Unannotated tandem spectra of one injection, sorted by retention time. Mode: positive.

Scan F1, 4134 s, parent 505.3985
LARGE (above 10% of base peak): m/z 445.292 447.326 469.465 487.552 488.525 497.247
SMALL (below 10%): m/z 209.204 385.377 389.480 431.407 440.852 444.455 448.297 470.391

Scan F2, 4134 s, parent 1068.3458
LARGE (above 10% of base peak): m/z 149.044 207.032 221.084 222.085 225.042 226.042 239.094 281.050 295.103 299.062 300.064 355.068
SMALL (below 10%): m/z 147.066 282.052

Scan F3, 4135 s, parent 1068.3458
LARGE (above 10% of base peak): m/z 149.045 167.056 207.032 221.084 225.043 239.095 281.051 295.105 299.061 355.073
SMALL (below 10%): m/z 285.742 550.084 613.860 897.426

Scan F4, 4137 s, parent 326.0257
LARGE (above 10% of base peak): m/z 223.978 224.979 266.005 266.989
SMALL (below 10%): m/z 153.070 207.975 214.086 222.993 233.036 248.973 251.046

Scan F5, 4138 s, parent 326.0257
LARGE (above 10% of base peak): m/z 149.185 183.107 265.296 266.137 267.112 269.232 289.330 307.382 308.258 309.343
SMALL (below 10%): m/z 164.130 279.321 281.309 291.334

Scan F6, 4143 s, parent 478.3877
LARGE (above 10% of base peak): m/z 393.261 419.434 420.406 421.369 450.525 460.437 461.451
SMALL (below 10%): m/z 194.173 297.338 337.401 347.312 349.281 470.224 471.018

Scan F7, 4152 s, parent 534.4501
LARGE (above 10% of base peak): m/z 255.231 280.144 464.709 470.969 474.480 475.361 476.455 488.598 492.267 498.795 499.851 502.608 517.528 525.573

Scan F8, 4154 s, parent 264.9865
LARGE (above 10% of base peak): m/z 222.977 223.978 224.979 264.986
SMALL (below 10%): m/z 205.973 207.003 221.992 241.988 247.242 247.969

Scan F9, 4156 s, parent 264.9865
LARGE (above 10% of base peak): m/z 121.148 132.104 149.153 165.107 187.229 201.130 205.134 206.156 219.265 223.190 223.798 229.191 246.284 248.270

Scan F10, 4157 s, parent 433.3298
LARGE (above 10% of base peak): m/z 85.076 127.083 141.043 148.960 275.056 289.115 293.102 307.241 320.882 322.960 375.318 389.094 415.351 416.324

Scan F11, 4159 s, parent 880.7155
LARGE (above 10% of base peak): m/z 579.644 597.580 598.673 599.587 600.655 607.652 768.714 796.837 861.706 862.927 863.907
SMALL (below 10%): m/z 523.655 526.604 602.718

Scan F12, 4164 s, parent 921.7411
LARGE (above 10% of base peak): m/z 575.624 576.636 648.722 904.898
SMALL (below 10%): m/z 293.295 311.265 573.600 574.628 622.593 623.651 624.647 647.784 886.937 904.019

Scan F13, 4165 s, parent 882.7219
LARGE (above 10% of base peak): m/z 469.407 561.794 563.734 595.582 599.650 626.347 742.944 797.825 822.685 823.660 837.082 864.275 865.019 865.876

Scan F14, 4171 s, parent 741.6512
LARGE (above 10% of base peak): m/z 440.531 486.194 495.885 496.576 523.801 524.726 580.785 599.663 600.597 667.859 681.609 683.774 723.880 724.766

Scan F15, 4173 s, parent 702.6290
LARGE (above 10% of base peak): m/z 364.264 684.031 684.856 685.701 686.734
SMALL (below 10%): m/z 339.297 503.564 642.216 642.975 643.782 644.722 666.727 667.801 674.740

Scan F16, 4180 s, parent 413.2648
LARGE (above 10% of base peak): m/z 301.149 395.353
SMALL (below 10%): m/z 170.964 189.059 255.198 269.197 302.187 313.269 325.233 353.186 355.360 371.289 377.311 385.259

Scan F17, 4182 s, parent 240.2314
LARGE (above 10% of base peak): m/z 86.117 180.184 181.041 182.004 198.028 205.216 222.248 223.249
SMALL (below 10%): m/z 72.066 150.165 152.143 195.130 207.142 212.174

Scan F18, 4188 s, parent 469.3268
LARGE (above 10% of base peak): m/z 329.213 339.311 409.345 410.300 411.265 451.452 452.492
SMALL (below 10%): m/z 205.120 329.990 351.141 407.391 433.225 440.528 460.523

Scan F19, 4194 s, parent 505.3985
LARGE (above 10% of base peak): m/z 445.322 447.429 487.501 488.501 497.151
SMALL (below 10%): m/z 109.011 311.345 375.856 415.270 421.462 446.311 463.331 469.513 473.565

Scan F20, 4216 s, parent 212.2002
LARGE (above 10% of base peak): m/z 86.079 127.083 130.029 140.159 152.151 153.135 169.096 180.143 194.213 195.182
SMALL (below 10%): m/z 95.113 121.072 139.093 170.149

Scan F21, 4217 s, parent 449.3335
LARGE (above 10% of base peak): m/z 85.086 86.107 99.073 141.090 142.126 178.949 289.186 290.159 291.195 308.300 309.249 389.274 391.253 431.448

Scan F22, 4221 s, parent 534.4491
LARGE (above 10% of base peak): m/z 449.707 474.708 475.751 476.554 498.738 516.625 517.515
SMALL (below 10%): m/z 125.092 403.388 438.996 446.017 458.488 492.454 526.074

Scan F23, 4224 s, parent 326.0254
LARGE (above 10% of base peak): m/z 223.978 224.979 266.005 266.989
SMALL (below 10%): m/z 153.070 222.993 233.036 248.973 251.046

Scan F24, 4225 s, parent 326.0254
LARGE (above 10% of base peak): m/z 132.085 266.127 267.124 307.352 308.323 309.333
SMALL (below 10%): m/z 144.034 145.023 165.110 244.063 270.157 284.178 290.189 293.260

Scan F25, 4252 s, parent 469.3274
LARGE (above 10% of base peak): m/z 329.221 408.681 409.419 410.353 411.318 451.451 452.419
SMALL (below 10%): m/z 185.090 235.236 330.316 423.454 427.444 433.474 450.252

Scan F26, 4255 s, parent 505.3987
LARGE (above 10% of base peak): m/z 429.493 445.374 469.502 487.008 487.692 488.549
SMALL (below 10%): m/z 245.292 291.239 365.403 395.469 421.170 438.322 446.250 497.235

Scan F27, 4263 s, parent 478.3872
LARGE (above 10% of base peak): m/z 203.036 337.394 348.304 418.390 419.490 420.341 421.268 433.349 442.417 443.268 450.714 460.483 461.465 469.930

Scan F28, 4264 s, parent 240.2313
LARGE (above 10% of base peak): m/z 86.017 134.030 152.174 170.143 180.169 181.117 182.003 194.168 196.203 208.167 222.201 223.173
SMALL (below 10%): m/z 108.893 149.169

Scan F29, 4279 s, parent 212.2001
LARGE (above 10% of base peak): m/z 86.113 150.136 152.140 154.193 155.202 170.038 171.078 176.170 177.196 194.171 195.179
SMALL (below 10%): m/z 123.091 156.023 169.117

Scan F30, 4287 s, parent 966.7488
LARGE (above 10% of base peak): m/z 259.179 643.555 645.558 649.693
SMALL (below 10%): m/z 357.213 646.334 881.888 908.976 948.071 949.089

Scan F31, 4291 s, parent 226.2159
LARGE (above 10% of base peak): m/z 72.063 86.036 100.085 136.104 140.129 166.156 167.209 185.064 208.217 209.196
SMALL (below 10%): m/z 69.024 150.133 184.074 198.175

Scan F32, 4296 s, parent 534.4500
LARGE (above 10% of base peak): m/z 474.498 475.405 476.427 516.487 517.478 518.366 526.469
SMALL (below 10%): m/z 255.225 256.216 321.157 417.330 436.474 458.821 498.924

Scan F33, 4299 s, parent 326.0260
LARGE (above 10% of base peak): m/z 224.979 266.005 266.989
SMALL (below 10%): m/z 222.994 223.978 233.036 248.973 285.000

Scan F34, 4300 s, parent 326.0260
LARGE (above 10% of base peak): m/z 240.129 265.961 267.022 268.033 269.276 284.167 307.335 309.260
SMALL (below 10%): m/z 132.112 194.026 241.183 280.210 281.276 282.910

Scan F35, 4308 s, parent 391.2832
LARGE (above 10% of base peak): m/z 71.101 113.050 148.939 166.968 261.100 279.108
SMALL (below 10%): m/z 373.327

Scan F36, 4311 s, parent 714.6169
LARGE (above 10% of base peak): m/z 369.394 441.433 551.693 696.785 697.706
SMALL (below 10%): m/z 469.373 576.541 611.682 627.744 654.631 655.247 678.905 679.660 695.898

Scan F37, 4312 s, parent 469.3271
LARGE (above 10% of base peak): m/z 213.233 329.296 330.279 408.719 409.366 410.479 411.379 427.321 430.505 433.290 439.460 452.459 453.375
SMALL (below 10%): m/z 395.478

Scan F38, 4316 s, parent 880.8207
LARGE (above 10% of base peak): m/z 577.674 578.678 579.671 580.691 581.680 605.742 606.699 607.704 863.844
SMALL (below 10%): m/z 551.780 552.677 553.637 608.747 609.809

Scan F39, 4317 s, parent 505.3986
LARGE (above 10% of base peak): m/z 445.494 447.437 469.490 487.532 488.431 497.200
SMALL (below 10%): m/z 137.094 283.263 307.333 411.149 417.210 446.436 458.829 473.506

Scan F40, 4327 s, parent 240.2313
LARGE (above 10% of base peak): m/z 89.049 134.937 150.121 155.163 156.086 169.141 182.063 194.165 204.179 205.187 206.228 212.220 222.238 223.112

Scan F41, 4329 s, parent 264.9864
LARGE (above 10% of base peak): m/z 221.992 222.977 223.978 224.979 264.986
SMALL (below 10%): m/z 95.085 123.116 177.092 207.003 207.976 241.988 247.244 247.970

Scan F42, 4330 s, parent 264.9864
LARGE (above 10% of base peak): m/z 97.092 111.105 123.141 132.123 177.192 179.116 189.772 205.115 206.256 219.173 223.225 229.285 246.226 248.224

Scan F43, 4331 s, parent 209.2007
LARGE (above 10% of base peak): m/z 100.077 148.999 167.143 181.113 182.184 191.138
SMALL (below 10%): m/z 117.954 121.036 126.168 135.047 153.188 163.042 167.920 173.084

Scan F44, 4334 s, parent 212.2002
LARGE (above 10% of base peak): m/z 98.087 119.111 126.145 139.950 141.107 148.067 153.183 155.142 156.078 166.169 169.175 170.120 170.973 195.119

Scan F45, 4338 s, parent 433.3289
LARGE (above 10% of base peak): m/z 85.098 99.103 127.070 141.030 149.036 275.237 289.180 293.265 307.218 320.943 323.062 373.242 415.352 416.425

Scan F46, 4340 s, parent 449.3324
LARGE (above 10% of base peak): m/z 85.068 99.117 140.995 142.091 289.209 290.227 291.190 308.331 309.261 389.347 391.201 393.318 431.382 432.411

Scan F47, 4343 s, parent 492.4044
LARGE (above 10% of base peak): m/z 270.291 432.409 434.350 447.380 474.523 475.540
SMALL (below 10%): m/z 168.160 277.238 322.903 436.326 456.702 476.400 483.685 484.568

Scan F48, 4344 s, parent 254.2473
LARGE (above 10% of base peak): m/z 137.092 142.890 179.069 208.131 211.106 236.202 237.260
SMALL (below 10%): m/z 102.986 123.017 198.215 212.056 213.848 221.128 226.137

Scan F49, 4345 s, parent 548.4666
LARGE (above 10% of base peak): m/z 305.142 306.113 474.789 475.504 488.453 489.413 490.394 506.588 512.678 513.547 530.567 531.469 540.108
SMALL (below 10%): m/z 532.459

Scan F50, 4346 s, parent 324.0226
LARGE (above 10% of base peak): m/z 222.977 264.003 264.987
SMALL (below 10%): m/z 306.169

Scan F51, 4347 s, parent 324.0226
LARGE (above 10% of base peak): m/z 250.115 264.069 265.187 288.361 305.278 306.283 307.348
SMALL (below 10%): m/z 86.050 180.057 236.248 266.062 279.223 281.263 289.171

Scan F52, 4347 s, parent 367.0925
LARGE (above 10% of base peak): m/z 95.085 109.101 123.117 135.117 145.101 159.117 170.792 224.979 225.249 281.911 294.993 318.160 349.222 349.303

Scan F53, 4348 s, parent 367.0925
LARGE (above 10% of base peak): m/z 307.211 309.077 340.033 349.330
SMALL (below 10%): m/z 253.301 271.327 293.188 295.285 297.317 308.061 325.366 333.233 348.356 350.340

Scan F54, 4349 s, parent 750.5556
LARGE (above 10% of base peak): m/z 361.380 390.431 392.448 507.767 517.601 609.807 632.850 652.740 690.668 692.637 693.526 708.529 732.847 733.754

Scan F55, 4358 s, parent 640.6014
LARGE (above 10% of base peak): m/z 283.277 308.818 580.629 582.419 622.727 623.616 631.536
SMALL (below 10%): m/z 295.365 502.481 553.810 567.550 579.565 581.425 604.208

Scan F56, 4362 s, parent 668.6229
LARGE (above 10% of base peak): m/z 283.338 369.443 371.453 397.366 412.439 572.625 608.635 610.163 613.695 625.016 631.863 633.831 650.817 651.688

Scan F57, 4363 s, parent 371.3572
LARGE (above 10% of base peak): m/z 128.999 135.157 136.160 147.071 161.120 204.194 245.235 259.168 268.331 288.282 289.305 313.723 353.427 355.197

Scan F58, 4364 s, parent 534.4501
LARGE (above 10% of base peak): m/z 385.348 420.390 474.412 475.462 476.316 477.363 499.479 516.548 517.532 525.216 526.023
SMALL (below 10%): m/z 436.165 490.585 518.390

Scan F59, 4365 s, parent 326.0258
LARGE (above 10% of base peak): m/z 224.979 266.005 266.989
SMALL (below 10%): m/z 153.070 222.993 223.978 229.102 233.035 248.974 265.006 284.999

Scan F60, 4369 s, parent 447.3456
LARGE (above 10% of base peak): m/z 85.033 99.018 141.021 289.078 307.155
SMALL (below 10%): m/z 83.035 148.961 167.022 286.781 387.030 429.441 430.359

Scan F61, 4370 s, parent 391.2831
LARGE (above 10% of base peak): m/z 71.029 113.047 148.985 167.012 261.236 279.155

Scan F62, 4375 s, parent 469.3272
LARGE (above 10% of base peak): m/z 329.261 409.365 410.360 411.349 427.391 433.404 451.383 452.481
SMALL (below 10%): m/z 227.163 330.343 371.445 385.844 453.367 460.913

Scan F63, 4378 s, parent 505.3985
LARGE (above 10% of base peak): m/z 445.462 447.454 487.486 488.367 496.883
SMALL (below 10%): m/z 371.051 379.312 415.250 431.526 449.669 459.495 468.993 470.461 497.541

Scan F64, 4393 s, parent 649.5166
LARGE (above 10% of base peak): m/z 177.084 189.181 259.264 261.251 269.233 363.396 391.266 403.423 405.292 589.443 593.417 631.655 632.616
SMALL (below 10%): m/z 165.021

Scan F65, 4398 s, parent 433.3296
LARGE (above 10% of base peak): m/z 85.022 99.040 127.108 141.095 148.980 275.225 289.184 293.195 307.304 321.076 322.968 373.306 415.388 416.385

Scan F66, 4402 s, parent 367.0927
LARGE (above 10% of base peak): m/z 97.097 97.101 116.091 137.932 175.923 212.232 253.305 348.216 349.308

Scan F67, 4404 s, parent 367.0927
LARGE (above 10% of base peak): m/z 307.367 309.053 331.395 340.202 349.367
SMALL (below 10%): m/z 197.196 241.275 249.198 255.286 283.292 321.393 325.294 348.312 350.425

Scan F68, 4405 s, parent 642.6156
LARGE (above 10% of base peak): m/z 369.330 440.431 523.659 530.305 582.553 583.356 584.550 607.601 624.577 625.592
SMALL (below 10%): m/z 421.511 425.653 475.502 567.676

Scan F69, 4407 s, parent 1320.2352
LARGE (above 10% of base peak): m/z 1226.690 1234.919 1246.235 1266.377 1278.357 1283.971 1288.565 1302.257 1303.203
SMALL (below 10%): m/z 1003.950 1065.990 1190.360 1248.295 1258.416

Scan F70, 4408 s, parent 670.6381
LARGE (above 10% of base peak): m/z 303.292 397.353 425.456 523.622 555.400 565.697 576.609 610.740 612.296 634.822 635.449 652.713 653.648 662.773

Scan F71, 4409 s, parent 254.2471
LARGE (above 10% of base peak): m/z 99.987 169.157 236.168 237.163
SMALL (below 10%): m/z 83.051 151.186 194.200 196.128 209.194 212.036 218.253 219.206 222.029 238.058

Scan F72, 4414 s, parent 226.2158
LARGE (above 10% of base peak): m/z 72.023 100.132 167.186 184.013 185.028 208.156 209.171
SMALL (below 10%): m/z 94.072 112.121 127.158 138.171 140.019 182.150 191.105

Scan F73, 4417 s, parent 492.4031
LARGE (above 10% of base peak): m/z 432.360 447.507 474.537 475.517
SMALL (below 10%): m/z 270.271 303.305 351.385 362.413 393.279 414.322 434.354 435.314 456.478 457.386

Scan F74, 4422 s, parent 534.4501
LARGE (above 10% of base peak): m/z 307.315 476.418 516.547 517.508
SMALL (below 10%): m/z 351.371 405.288 435.453 439.246 447.400 461.731 474.405 498.508 499.541 515.758

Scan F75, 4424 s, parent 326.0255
LARGE (above 10% of base peak): m/z 152.114 266.089 267.106 279.175 284.219 289.236 290.253 307.309 308.303 309.334
SMALL (below 10%): m/z 138.136 184.104 226.219 270.200

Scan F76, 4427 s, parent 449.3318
LARGE (above 10% of base peak): m/z 85.048 86.112 99.091 141.068 142.124 289.336 290.255 291.219 309.235 389.466 391.259 413.436 431.374 432.692

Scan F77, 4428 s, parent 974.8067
LARGE (above 10% of base peak): m/z 649.544 651.673 652.636 653.712 675.837 677.668 689.794 701.810 703.826 939.416 956.962 958.048
SMALL (below 10%): m/z 896.947 912.116

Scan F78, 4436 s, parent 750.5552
LARGE (above 10% of base peak): m/z 364.315 390.410 507.523 634.914 665.706 678.858 689.947 690.841 692.690 731.944 732.803 733.839
SMALL (below 10%): m/z 609.643 705.640

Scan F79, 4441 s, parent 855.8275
LARGE (above 10% of base peak): m/z 351.228 603.623
SMALL (below 10%): m/z 573.645 581.753 599.693 602.651 731.207 795.644 797.924 813.972 819.933 838.044 839.020

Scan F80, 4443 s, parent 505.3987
LARGE (above 10% of base peak): m/z 445.488 487.483 488.572 497.214
SMALL (below 10%): m/z 255.258 333.367 361.378 380.843 417.449 446.400 447.504 459.550 461.520 463.454

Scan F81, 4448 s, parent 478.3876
LARGE (above 10% of base peak): m/z 418.392 419.336 420.428 421.309 460.388 461.435
SMALL (below 10%): m/z 272.203 286.260 349.329 423.264 442.424 443.502 448.332 462.506

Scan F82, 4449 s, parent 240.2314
LARGE (above 10% of base peak): m/z 72.046 86.066 123.039 137.137 151.043 155.150 180.157 181.120 182.000 194.195 198.108 199.103 222.194 223.244

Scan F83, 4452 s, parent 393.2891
LARGE (above 10% of base peak): m/z 113.153 114.055 149.011 150.002 150.892 167.062 239.146 280.171 281.185 331.388 333.171 347.275 375.317 376.409

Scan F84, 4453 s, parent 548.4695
LARGE (above 10% of base peak): m/z 305.162 306.245 475.502 488.421 489.472 490.309 506.219 512.535 530.483 531.515 540.267
SMALL (below 10%): m/z 474.478 491.412 539.031

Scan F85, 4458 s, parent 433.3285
LARGE (above 10% of base peak): m/z 99.100 127.032 141.039 149.000 275.262 289.253 293.298 307.235 321.015 323.042 373.252 416.418
SMALL (below 10%): m/z 374.365 375.290

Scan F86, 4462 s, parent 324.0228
LARGE (above 10% of base peak): m/z 222.977 264.003 264.987
SMALL (below 10%): m/z 113.917 171.215 242.000 306.168

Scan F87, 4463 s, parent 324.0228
LARGE (above 10% of base peak): m/z 251.070 264.138 265.131 282.214 306.333 307.317
SMALL (below 10%): m/z 183.224 210.134 211.114 265.992 267.181 280.264 281.230 289.327

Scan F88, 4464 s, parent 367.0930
LARGE (above 10% of base peak): m/z 95.085 121.099 142.944 145.828 253.221 295.717 332.305 349.237 349.314

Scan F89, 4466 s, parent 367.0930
LARGE (above 10% of base peak): m/z 307.277 309.015 340.132 349.402
SMALL (below 10%): m/z 123.060 193.217 251.256 279.285 305.371 311.316 321.310 323.372 325.280 331.351

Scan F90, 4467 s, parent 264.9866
LARGE (above 10% of base peak): m/z 221.992 222.977 223.978 224.979 264.986
SMALL (below 10%): m/z 109.101 121.100 123.116 204.877 241.987 247.242 247.972 248.973 251.983

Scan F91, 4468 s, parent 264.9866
LARGE (above 10% of base peak): m/z 132.121 205.184 223.199 247.221
SMALL (below 10%): m/z 124.948 149.129 177.101 191.173 207.155 219.223 221.116 229.209 237.227 246.248

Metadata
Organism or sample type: Papio anubis
Acquired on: LTQ Orbitrap Velos (Thermo Scientific)
Preparation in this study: Lipid extraction from fetal left ventricle tissue; nanoACQUITY UPLC HSS T3 reverse-phase column, positive ESI, LTQ Orbitrap Velos, m/z 200-2000.
Material: fetal cardiac tissue
Dataset: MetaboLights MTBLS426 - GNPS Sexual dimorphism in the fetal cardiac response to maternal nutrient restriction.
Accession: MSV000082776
